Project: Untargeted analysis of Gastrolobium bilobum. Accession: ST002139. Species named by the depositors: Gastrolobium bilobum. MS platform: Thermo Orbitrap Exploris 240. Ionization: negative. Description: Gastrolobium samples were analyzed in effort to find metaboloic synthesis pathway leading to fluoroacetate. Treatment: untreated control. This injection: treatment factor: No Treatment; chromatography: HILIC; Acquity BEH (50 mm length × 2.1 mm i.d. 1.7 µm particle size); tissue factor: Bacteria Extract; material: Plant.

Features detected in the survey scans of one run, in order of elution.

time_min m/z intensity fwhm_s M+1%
1.54 364.8894 3.6e4 6 -
1.54 229.0177 3.5e4 2 -
1.54 189.9210 2.3e4 4 -
1.54 192.0526 4.6e4 1 -
1.54 134.0472 4.4e4 15 -
1.54 188.9331 3.8e4 9 -
1.54 350.8604 3.7e4 13 -
1.55 219.9500 5.5e4 9 -
1.55 195.8553 4.8e4 10 -
1.55 698.2585 3.7e4 1 -
1.55 128.8780 3.6e4 5 -
1.55 237.8711 3.0e4 3 -
1.55 186.9341 3.0e4 7 -
1.55 162.9780 2.3e4 3 -
1.55 237.9495 1.3e5 10 -
1.55 118.9267 3.7e4 5 -
1.55 292.8570 3.5e4 4 -
1.55 161.0456 2.5e4 5 -
1.56 325.8622 9.0e4 6 -
1.56 255.8804 8.0e4 10 -
1.56 229.0010 3.7e4 3 -
1.56 234.8720 3.6e4 5 -
1.56 250.8854 2.8e4 3 -
1.56 337.7937 3.1e4 5 -
1.56 196.9098 2.9e4 2 -
1.57 274.8804 4.2e4 9 -
1.57 315.9273 3.5e4 11 -
1.57 394.8911 3.4e4 3 -
1.57 175.0011 4.2e4 14 -
1.58 157.9313 5.2e4 8 -
1.58 174.9261 2.9e4 2 -
1.58 122.9756 2.6e4 2 -
1.58 273.8829 6.0e4 8 -
1.58 68.0142 3.9e4 11 -
1.58 162.8434 3.9e4 3 -
1.58 332.8483 2.9e4 2 -
1.59 210.9007 4.9e4 10 -
1.59 342.8774 3.7e4 12 -
1.59 247.9599 3.6e4 3 -
1.59 384.8622 3.5e4 3 -
